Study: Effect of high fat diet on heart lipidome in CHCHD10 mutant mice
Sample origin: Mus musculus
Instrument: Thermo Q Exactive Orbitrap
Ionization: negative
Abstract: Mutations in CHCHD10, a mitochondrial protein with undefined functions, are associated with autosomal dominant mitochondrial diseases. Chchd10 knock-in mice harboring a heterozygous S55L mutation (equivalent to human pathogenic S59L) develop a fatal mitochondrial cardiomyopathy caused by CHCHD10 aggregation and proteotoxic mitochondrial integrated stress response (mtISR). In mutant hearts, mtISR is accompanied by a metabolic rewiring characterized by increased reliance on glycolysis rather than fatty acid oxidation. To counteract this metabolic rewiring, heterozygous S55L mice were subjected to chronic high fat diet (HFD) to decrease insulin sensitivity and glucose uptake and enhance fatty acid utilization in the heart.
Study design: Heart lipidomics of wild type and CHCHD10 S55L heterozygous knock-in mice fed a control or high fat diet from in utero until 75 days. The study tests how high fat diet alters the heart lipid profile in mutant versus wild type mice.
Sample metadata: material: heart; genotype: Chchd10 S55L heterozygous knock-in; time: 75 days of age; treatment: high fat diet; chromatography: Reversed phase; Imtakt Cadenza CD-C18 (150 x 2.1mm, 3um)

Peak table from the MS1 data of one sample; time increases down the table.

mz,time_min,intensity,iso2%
858.4884,18.15,2.2e5,-
1464.0424,18.15,1.0e5,-
835.5694,18.15,7.3e4,-
785.5093,18.17,3.9e5,-
909.5985,18.17,2.8e5,-
1476.0440,18.17,2.5e5,-
1496.0452,18.17,1.9e5,-
728.5248,18.17,1.9e5,-
806.4775,18.17,1.8e5,-
914.5395,18.17,1.6e5,-
650.9498,18.17,1.3e5,-
909.4471,18.17,1.1e5,-
780.4708,18.17,8.5e4,-
312.1721,18.17,5.3e4,-
866.5925,18.19,3.6e5,-
860.5415,18.19,2.3e5,-
672.4970,18.19,2.0e5,-
1562.0789,18.19,2.0e5,-
699.4973,18.19,1.8e5,-
906.6228,18.19,1.7e5,-
1468.0154,18.19,1.2e5,-
850.5975,18.19,1.2e5,-
904.5681,18.19,1.1e5,-
934.6477,18.21,3.9e5,-
862.5975,18.21,3.1e5,-
1572.1225,18.21,2.4e5,-
1524.0757,18.21,2.0e5,-
1550.0810,18.21,1.4e5,-
935.6123,18.21,1.1e5,-
817.5570,18.23,1.6e5,-
1588.0923,18.23,1.2e5,-
842.5946,18.24,5.2e5,-
862.5590,18.24,4.8e5,-
1237.7785,18.24,2.1e5,-
1506.0891,18.24,2.0e5,-
928.5928,18.24,1.8e5,-
591.5227,18.26,3.0e5,-
1453.1114,18.26,2.7e5,-
1279.8260,18.26,2.6e5,-
801.5661,18.26,2.3e5,-
833.5702,18.26,1.7e5,-
1479.1269,18.28,5.1e5,-
765.5680,18.28,3.3e5,-
901.5825,18.28,2.1e5,-
675.4968,18.28,1.5e5,-
1221.7827,18.30,5.0e5,-
201.1467,18.30,4.6e5,-
1335.1146,18.30,3.6e5,-
792.5879,18.30,3.5e5,-
201.3975,18.30,2.4e5,-
1532.1060,18.32,6.3e5,68
207.2572,18.32,2.1e5,-
766.5730,18.34,1.8e5,-
528.5268,18.34,9.8e4,-
1465.9694,18.36,5.2e5,-
1385.1299,18.36,4.1e5,-
1223.7912,18.36,1.1e5,-
855.2425,18.38,4.9e5,-
716.5769,18.38,4.2e5,-
1253.8103,18.38,4.0e5,-
864.6115,18.38,3.7e5,-
701.5131,18.38,3.5e5,-
1584.1328,18.38,3.2e5,-
691.0013,18.38,2.8e5,-
213.9015,18.40,5.8e5,-
1365.9759,18.40,5.6e5,-
568.4940,18.40,5.0e5,-
569.4980,18.40,3.9e5,-
906.5615,18.40,2.8e5,-
848.5671,18.40,2.6e5,-
213.7761,18.40,2.4e5,-
214.1524,18.40,9.0e4,-
938.5533,18.42,4.1e5,-
754.5406,18.42,2.9e5,-
984.5480,18.42,2.4e5,-
249.9778,18.42,9.3e4,-
1561.1298,18.44,2.3e5,-
786.5321,18.45,2.2e5,-
205.4100,18.47,2.4e5,-
977.4726,18.47,2.3e5,-
1522.1433,18.49,5.8e5,-
977.6251,18.49,4.0e5,-
741.5877,18.49,3.0e5,-
875.5075,18.49,3.0e5,-
1165.9863,18.49,1.5e5,-
886.5536,18.49,1.2e5,-
902.5907,18.51,5.8e5,-
827.6291,18.51,4.4e5,-
1540.0706,18.51,3.1e5,-
791.1057,18.53,4.9e5,-
920.4966,18.53,4.1e5,-
888.5145,18.53,3.9e5,-
1516.0727,18.55,4.9e5,-
1559.0878,18.55,3.2e5,-
1568.1022,18.55,2.6e5,-
874.5020,18.57,4.6e5,-
791.1449,18.57,4.3e5,-
1581.0907,18.57,4.2e5,-
1484.1065,18.61,4.4e5,-
1587.2055,18.61,3.3e5,-
202.5513,18.61,3.2e5,-
1510.1203,18.63,5.6e5,48
1574.1374,18.63,5.0e5,-
960.5526,18.66,5.3e5,-
1590.1653,18.66,5.0e5,-
207.7758,18.66,3.8e5,-
831.4662,18.66,3.6e5,-
824.5664,18.66,3.1e5,-
1561.1379,18.68,4.2e5,71
873.6017,18.68,2.9e5,-
906.5868,18.70,3.8e5,-
915.5588,18.70,3.7e5,-
830.9771,18.70,3.4e5,-
901.5874,18.70,2.6e5,-
831.2347,18.72,6.3e5,-
892.6117,18.72,5.9e5,-
208.1520,18.72,1.1e5,-
874.5815,18.74,5.7e5,-
971.6663,18.74,1.9e5,-
778.5357,18.76,5.2e5,-
794.5720,18.76,4.0e5,-
828.5766,18.76,2.0e5,-
700.5284,18.78,6.2e5,-
779.5393,18.78,4.2e5,-
1277.8123,18.78,3.5e5,-
763.5490,18.78,2.7e5,-
687.5427,18.78,2.3e5,-
961.5503,18.78,2.3e5,-
1541.0763,18.78,1.8e5,-
807.5866,18.78,1.7e5,-
249.9777,18.78,1.2e5,-
914.5565,18.80,4.5e5,-
816.5174,18.80,4.2e5,-
800.5588,18.80,3.7e5,-
812.5478,18.80,1.2e5,-
868.6050,18.82,2.8e5,-
922.5824,18.82,2.5e5,-
885.5507,18.82,1.8e5,-
890.5880,18.84,3.6e5,-
815.5663,18.84,3.3e5,-
784.5126,18.84,2.6e5,-
754.5422,18.84,2.5e5,-
840.5738,18.84,2.5e5,-
810.5311,18.84,2.3e5,-
592.5284,18.84,2.2e5,-
887.5600,18.84,2.2e5,-
1542.0871,18.86,4.6e5,-
780.5548,18.86,3.8e5,-
1466.0569,18.86,1.1e5,-
1183.7206,18.87,3.3e5,-
953.6212,18.89,4.4e5,-
303.2326,18.91,3.6e5,-
1526.1134,18.91,3.5e5,-
766.0060,18.91,2.9e5,-
216.2114,18.91,1.9e5,-
233.1542,18.91,8.3e4,-
850.5016,18.93,4.8e5,-
896.4976,18.93,4.6e5,-
953.4746,18.93,3.3e5,-
870.5771,18.93,3.0e5,-
215.4680,18.93,1.2e5,-
765.9714,18.95,5.4e5,-
864.5151,18.95,3.9e5,-
830.5465,18.95,3.5e5,-
1499.1510,18.95,2.7e5,-
971.5184,18.95,2.6e5,-
216.2169,18.95,2.3e5,-
215.4636,18.95,8.7e4,-
577.5502,18.97,1.1e5,-
283.2637,18.97,9.7e4,-
762.5415,18.99,4.7e5,-
915.5989,19.01,5.3e5,-
1165.9868,19.01,2.6e5,-
887.5651,19.01,1.8e5,-
214.4057,19.01,5.8e4,-
796.5875,19.03,6.2e5,-
772.5945,19.03,5.6e5,-
860.5448,19.03,5.0e5,-
948.5952,19.03,4.5e5,-
1540.1352,19.03,3.1e5,-
897.5960,19.03,2.5e5,-
214.1547,19.03,1.7e5,-
866.4673,19.03,1.7e5,-
848.5834,19.07,4.5e5,-
740.5268,19.07,1.7e5,-
885.5491,19.07,1.7e5,-
1263.8198,19.07,1.3e5,-
729.5887,19.07,1.1e5,-
898.5808,19.09,5.9e5,-
858.5266,19.09,2.9e5,-
821.6377,19.09,2.1e5,-
726.5434,19.09,2.0e5,-
922.5819,19.09,1.4e5,-
1584.9368,19.10,3.1e5,-
756.5532,19.10,2.8e5,-
815.5982,19.10,1.7e5,-
249.9780,19.10,5.7e4,-
1516.1309,19.12,1.9e5,-
841.6443,19.12,1.3e5,-
1508.0657,19.16,4.7e5,-
